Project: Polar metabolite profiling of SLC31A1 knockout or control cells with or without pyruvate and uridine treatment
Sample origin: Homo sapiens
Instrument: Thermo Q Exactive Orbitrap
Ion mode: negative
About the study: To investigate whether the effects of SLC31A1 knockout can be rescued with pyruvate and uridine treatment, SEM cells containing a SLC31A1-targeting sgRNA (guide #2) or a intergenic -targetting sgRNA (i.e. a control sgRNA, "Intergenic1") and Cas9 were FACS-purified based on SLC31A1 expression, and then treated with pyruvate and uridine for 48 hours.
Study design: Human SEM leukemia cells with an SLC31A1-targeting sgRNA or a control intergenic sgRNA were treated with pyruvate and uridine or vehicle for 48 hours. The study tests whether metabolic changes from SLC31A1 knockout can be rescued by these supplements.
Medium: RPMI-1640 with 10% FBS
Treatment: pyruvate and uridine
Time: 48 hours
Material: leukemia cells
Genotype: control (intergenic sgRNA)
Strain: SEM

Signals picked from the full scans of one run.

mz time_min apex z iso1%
94.030 7.48 7.0e4 - -
189.052 7.51 2.3e5 - -
367.989 7.51 1.6e5 - -
390.049 7.51 1.6e5 - -
96.977 7.51 1.5e5 - -
154.002 7.51 1.5e5 - -
270.946 7.51 1.4e5 - -
146.025 7.51 1.3e5 - -
272.944 7.51 1.2e5 - -
199.170 7.51 1.1e5 - -
261.980 7.51 1.0e5 - -
176.028 7.51 1.0e5 - -
122.007 7.51 8.7e4 - -
231.990 7.51 8.3e4 - -
293.176 7.51 8.2e4 - -
584.977 7.51 7.6e4 - -
168.984 7.51 7.6e4 - -
148.033 7.53 1.6e5 - -
171.139 7.53 1.1e5 - -
130.051 7.53 8.9e4 - -
132.030 7.53 7.6e4 - -
139.005 7.53 7.5e4 - -
388.089 7.53 7.1e4 - -
80.965 7.56 1.3e6 - -
419.084 7.56 2.8e5 - -
95.980 7.56 2.3e5 - -
98.025 7.56 2.3e5 - -
331.048 7.56 1.7e5 - -
301.056 7.56 1.3e5 - -
571.077 7.56 9.8e4 - -
112.012 7.56 9.1e4 - -
115.076 7.56 8.1e4 - -
214.036 7.56 7.5e4 - -
403.061 7.58 2.9e5 - -
262.057 7.58 2.6e5 - -
165.019 7.58 2.5e5 - -
445.099 7.58 1.4e5 - -
364.053 7.58 1.2e5 - -
164.056 7.58 9.7e4 - -
169.008 7.58 8.0e4 - -
337.042 7.60 9.9e4 - -
130.022 7.61 2.6e5 - -
392.092 7.61 1.2e5 - -
381.079 7.61 1.2e5 - -
192.040 7.61 1.2e5 - -
390.076 7.61 1.1e5 - -
84.009 7.61 1.0e5 - -
169.051 7.61 8.0e4 - -
295.885 7.61 7.5e4 - -
433.080 7.63 1.2e6 1 17
381.049 7.63 8.5e5 1 15
276.041 7.63 3.9e5 - -
477.069 7.63 3.2e5 - -
432.084 7.63 2.9e5 - -
378.049 7.63 2.7e5 - -
234.062 7.63 1.4e5 - -
351.074 7.63 1.3e5 - -
475.054 7.63 7.1e4 - -
363.074 7.63 3.7e5 1 17
380.052 7.63 3.0e5 - -
110.025 7.63 2.9e5 - -
200.998 7.63 2.2e5 - -
111.020 7.63 1.8e5 - -
375.057 7.63 1.7e5 - -
272.089 7.63 1.5e5 - -
449.074 7.63 1.5e5 - -
465.070 7.63 1.4e5 - -
377.053 7.63 1.3e5 - -
129.030 7.63 1.1e5 - -
202.044 7.63 1.0e5 - -
321.065 7.63 8.9e4 - -
163.015 7.63 8.7e4 - -
125.002 7.63 8.1e4 - -
476.073 7.63 7.4e4 - -
391.089 7.66 6.6e5 - -
362.041 7.66 4.9e5 - -
191.056 7.66 4.8e5 - -
362.055 7.66 3.8e5 - -
380.065 7.66 2.2e5 - -
91.022 7.66 2.1e5 - -
495.080 7.66 2.0e5 - -
262.018 7.66 1.6e5 - -
255.062 7.66 1.4e5 - -
362.079 7.66 1.3e5 - -
345.028 7.66 1.3e5 - -
332.071 7.66 1.2e5 - -
379.069 7.66 1.2e5 - -
402.991 7.66 1.0e5 - -
233.067 7.66 8.8e4 - -
297.883 7.66 8.2e4 - -
360.094 7.66 7.2e4 - -
307.989 7.68 5.8e5 - -
229.987 7.68 3.6e5 - -
260.993 7.68 2.6e5 - -
361.058 7.68 9.7e4 - -
353.009 7.69 4.8e5 1 19
153.067 7.69 2.1e5 - -
173.046 7.69 1.4e5 - -
405.085 7.69 9.8e4 - -
337.078 7.69 9.6e4 - -
87.045 7.69 8.2e4 - -
389.073 7.70 5.3e5 - -
295.068 7.70 2.0e5 - -
327.047 7.71 3.3e5 - -
86.025 7.71 3.0e5 - -
376.050 7.71 2.2e5 - -
179.056 7.71 1.9e5 - -
266.998 7.71 1.7e5 - -
407.084 7.71 1.5e5 - -
336.075 7.71 9.1e4 - -
200.986 7.71 8.9e4 - -
247.995 7.71 7.1e4 - -
223.046 7.74 2.6e5 - -
349.014 7.74 2.2e5 - -
258.023 7.74 1.4e5 - -
339.057 7.74 7.9e4 - -
89.007 7.74 7.8e4 - -
447.077 7.76 7.3e4 - -
291.053 7.76 1.0e6 - -
160.992 7.76 8.3e5 - -
128.983 7.76 1.4e5 - -
322.998 7.76 1.4e5 - -
365.073 7.76 1.3e5 - -
459.099 7.76 1.2e5 - -
247.027 7.76 1.2e5 - -
372.079 7.76 1.1e5 - -
275.022 7.76 9.7e4 - -
328.014 7.76 9.6e4 - -
287.053 7.76 8.7e4 - -
244.023 7.76 8.6e4 - -
112.040 7.76 8.4e4 - -
378.999 7.76 7.5e4 - -
397.009 7.76 7.4e4 - -
413.095 7.76 7.3e4 - -
366.073 7.78 6.0e5 - -
163.017 7.79 9.4e5 - -
335.022 7.79 2.7e5 - -
267.072 7.79 2.0e5 - -
283.067 7.79 2.0e5 - -
373.062 7.79 1.6e5 - -
377.035 7.79 1.6e5 - -
305.024 7.79 1.4e5 - -
229.997 7.79 1.0e5 - -
112.012 7.79 1.0e5 - -
433.064 7.79 8.5e4 - -
335.205 7.79 7.9e4 - -
335.001 7.81 1.7e5 - -
335.085 7.81 1.6e5 - -
335.011 7.81 1.6e5 - -
247.063 7.81 1.4e5 - -
337.048 7.81 9.3e5 - -
446.991 7.81 5.2e5 1 20
290.057 7.81 2.8e5 - -
167.021 7.81 2.6e5 - -
335.064 7.81 2.3e5 - -
170.010 7.81 1.9e5 - -
231.032 7.81 1.6e5 - -
397.063 7.81 1.2e5 - -
399.096 7.81 8.2e4 - -
303.072 7.81 7.7e4 - -
349.039 7.84 1.5e6 1 14
185.009 7.84 1.1e6 - -
201.052 7.84 6.8e5 - -
356.056 7.84 3.3e5 1 22
515.035 7.84 2.4e5 1 29
335.060 7.84 1.9e5 - -
394.009 7.84 1.8e5 - -
202.036 7.84 1.6e5 - -
185.987 7.84 1.4e5 - -
353.036 7.84 1.3e5 - -
359.083 7.84 1.1e5 - -
292.056 7.84 1.0e5 - -
352.057 7.84 1.0e5 - -
345.067 7.84 1.0e5 - -
275.022 7.84 8.2e4 - -
381.067 7.84 7.3e4 - -
219.051 7.86 8.3e5 - -
105.008 7.86 5.7e5 - -
103.007 7.86 5.1e5 - -
211.001 7.86 3.8e5 - -
195.811 7.86 3.3e5 - -
369.085 7.86 2.8e5 - -
103.031 7.86 2.7e5 - -
212.057 7.86 2.6e5 - -
73.029 7.86 2.4e5 - -
425.094 7.86 2.3e5 1 40
365.013 7.86 2.3e5 - -
441.089 7.86 1.2e5 - -
421.079 7.86 1.2e5 - -
395.045 7.86 1.2e5 - -
558.998 7.86 1.0e5 - -
383.084 7.86 9.5e4 - -
535.053 7.86 8.4e4 - -
457.084 7.86 8.3e4 - -
325.059 7.86 7.9e4 - -
233.067 7.86 7.5e4 - -
248.047 7.86 7.3e4 - -
325.041 7.86 7.0e4 - -
336.062 7.88 1.3e6 - -
371.030 7.88 2.0e5 1 11
418.996 7.88 1.6e5 1 27
343.067 7.88 1.3e5 - -
263.058 7.89 6.0e5 - -
133.014 7.89 4.6e5 - -
249.042 7.89 4.4e5 - -
103.000 7.89 4.3e5 - -
338.078 7.89 4.2e5 - -
293.069 7.89 2.2e5 - -
340.078 7.89 2.1e5 - -
317.994 7.89 9.7e4 - -
229.997 7.89 9.5e4 - -
277.943 7.89 9.3e4 - -
329.073 7.90 1.4e6 - -
341.019 7.90 1.1e6 1 18
155.000 7.91 8.7e5 - -
459.045 7.91 4.5e5 - -
487.039 7.91 4.0e5 - -
229.976 7.91 3.3e5 - -
343.034 7.91 3.3e5 - -
189.004 7.91 3.2e5 - -
331.088 7.91 1.6e5 - -
229.959 7.91 1.2e5 - -
431.050 7.91 1.2e5 - -
244.023 7.91 1.0e5 - -
362.993 7.91 9.6e4 - -
370.089 7.91 8.6e4 - -
321.046 7.93 8.6e5 - -
339.075 7.93 1.6e6 - -
313.023 7.93 1.4e6 1 8
228.993 7.93 8.1e5 - -
316.991 7.93 5.2e5 - -
228.000 7.93 2.6e5 - -
354.069 7.93 2.5e5 - -
330.076 7.93 2.5e5 - -
351.056 7.93 2.3e5 - -
295.013 7.93 2.3e5 - -
264.061 7.93 2.0e5 - -
357.068 7.93 1.9e5 - -
199.805 7.93 1.8e5 - -
391.001 7.93 1.8e5 - -
237.062 7.93 1.5e5 - -
359.082 7.93 1.3e5 - -
485.029 7.93 1.0e5 - -
228.009 7.96 3.6e5 - -
197.808 7.96 3.3e5 - -
323.026 7.96 1.1e5 - -
283.045 7.96 1.0e5 - -
292.087 7.96 1.0e5 - -
154.015 7.98 1.0e6 - -
210.983 7.98 7.8e5 - -
312.066 7.98 2.9e5 - -
226.018 7.98 2.8e5 - -
273.073 7.98 2.3e5 - -
315.057 7.98 2.3e5 - -
343.052 7.98 2.2e5 - -
291.072 7.98 1.8e5 - -
322.994 7.98 1.6e5 - -
317.052 7.98 1.3e5 - -
318.986 7.98 1.3e5 - -
423.079 7.98 1.2e5 - -
294.054 7.98 1.2e5 - -
258.985 7.98 1.1e5 - -
330.021 7.98 1.1e5 - -
134.989 8.01 9.5e5 - -
226.012 8.01 8.3e5 1 2
291.084 8.01 7.3e5 - -
152.996 8.01 6.2e5 - -
106.996 8.01 3.2e5 - -
100.040 8.01 2.8e5 - -
391.066 8.01 1.7e5 - -
326.073 8.01 1.6e5 - -
333.083 8.01 1.5e5 - -
387.057 8.01 1.2e5 - -
421.079 8.01 1.2e5 - -
214.996 8.03 1.0e6 - -
144.965 8.03 8.4e5 - -
183.007 8.03 5.7e5 - -
149.045 8.03 4.9e5 - -
285.025 8.03 4.3e5 - -
88.988 8.03 2.8e5 - -
351.094 8.03 2.3e5 1 9
348.057 8.03 2.1e5 - -
237.124 8.03 1.7e5 - -
305.016 8.03 1.6e5 - -
469.030 8.03 1.5e5 - -
273.042 8.03 1.3e5 - -
304.038 8.03 1.2e5 - -
497.025 8.05 9.3e4 - -
135.025 8.06 1.5e6 - -
249.025 8.06 1.4e6 1 20
362.041 8.06 7.5e5 - -
345.028 8.06 5.2e5 - -
364.058 8.06 5.2e5 - -
323.043 8.06 5.2e5 1 26
395.064 8.06 3.8e5 - -
124.988 8.06 3.2e5 - -
248.973 8.06 3.2e5 - -
390.036 8.06 3.1e5 - -
371.047 8.06 2.5e5 - -
135.048 8.06 2.5e5 - -
375.998 8.06 2.1e5 - -
316.037 8.06 2.1e5 - -
322.048 8.06 1.9e5 - -
401.057 8.06 1.7e5 - -
405.029 8.06 1.7e5 - -
578.950 8.06 1.5e5 - -
244.023 8.06 1.3e5 - -
365.054 8.08 1.2e6 1 18
336.058 8.08 6.8e5 - -
317.032 8.08 5.7e5 1 28
216.993 8.08 3.2e5 - -
230.067 8.08 3.1e5 - -
323.079 8.08 3.0e5 1 6
262.057 8.08 2.8e5 - -
299.022 8.08 2.7e5 - -
222.991 8.08 2.1e5 - -
349.059 8.08 1.8e5 - -
322.994 8.08 1.7e5 - -
586.994 8.08 1.6e5 - -
315.034 8.08 1.6e5 - -
274.057 8.08 1.5e5 - -
356.055 8.08 1.4e5 - -
341.074 8.08 1.4e5 - -
256.045 8.08 1.3e5 - -
441.034 8.08 1.2e5 - -
433.062 8.08 1.1e5 - -
292.039 8.11 1.2e6 - -
140.983 8.11 5.8e5 - -
135.037 8.11 5.2e5 - -
288.041 8.11 5.0e5 - -
339.058 8.11 2.0e5 - -
506.981 8.11 1.5e5 - -
379.033 8.11 1.4e5 - -
276.988 8.11 1.3e5 - -
332.071 8.11 1.2e5 - -
403.061 8.11 1.1e5 - -
403.555 8.11 1.0e5 - -
313.021 8.13 1.9e5 - -
358.040 8.13 1.2e5 1 14
88.040 8.13 1.6e6 - -
160.025 8.13 1.1e6 - -
145.004 8.13 9.3e5 - -
86.001 8.13 3.1e5 - -
331.029 8.13 2.7e5 - -
374.081 8.13 2.2e5 - -
321.082 8.13 2.1e5 1 21
292.067 8.13 2.0e5 - -
228.000 8.13 1.9e5 - -
236.998 8.13 1.4e5 - -
248.077 8.13 1.3e5 - -
365.073 8.13 1.3e5 - -
446.991 8.13 1.2e5 - -
387.057 8.13 1.2e5 - -
248.049 8.13 8.9e4 - -
238.979 8.13 8.6e4 - -
135.072 8.16 4.9e5 - -
334.058 8.16 2.7e5 - -
379.069 8.16 2.3e5 - -
290.041 8.16 2.2e5 - -
196.054 8.16 2.0e5 - -
222.992 8.16 1.6e5 - -
467.084 8.16 1.5e5 - -
437.106 8.16 1.3e5 - -
562.954 8.16 1.2e5 - -
241.035 8.16 1.1e5 - -
289.056 8.16 1.1e5 - -
515.089 8.16 9.6e4 - -
243.062 8.16 9.2e4 - -
258.985 8.16 9.2e4 - -
305.033 8.16 9.1e4 - -
316.067 8.16 8.4e4 - -
283.068 8.16 8.2e4 - -
320.063 8.18 3.2e5 - -
155.000 8.18 8.7e5 - -
235.046 8.18 7.6e5 - -
373.078 8.18 6.9e5 - -
351.038 8.18 3.2e5 - -
189.004 8.18 2.9e5 - -
233.030 8.18 2.1e5 - -
135.039 8.18 1.8e5 - -
118.030 8.18 1.6e5 - -
239.004 8.18 1.6e5 - -
350.042 8.18 1.6e5 - -
369.013 8.18 1.5e5 - -
333.063 8.18 1.4e5 - -
664.121 8.18 1.4e5 1 17
126.019 8.18 1.3e5 - -
375.057 8.18 1.2e5 - -
361.058 8.18 1.1e5 - -
283.987 8.18 1.1e5 - -
363.075 8.18 1.1e5 - -
477.069 8.18 1.1e5 - -
391.068 8.18 1.1e5 - -
359.063 8.18 1.0e5 - -
346.031 8.18 1.0e5 - -
291.008 8.18 9.1e4 - -
287.057 8.18 8.2e4 - -
378.073 8.18 8.1e4 - -
382.064 8.18 7.8e4 - -
435.057 8.18 7.7e4 - -
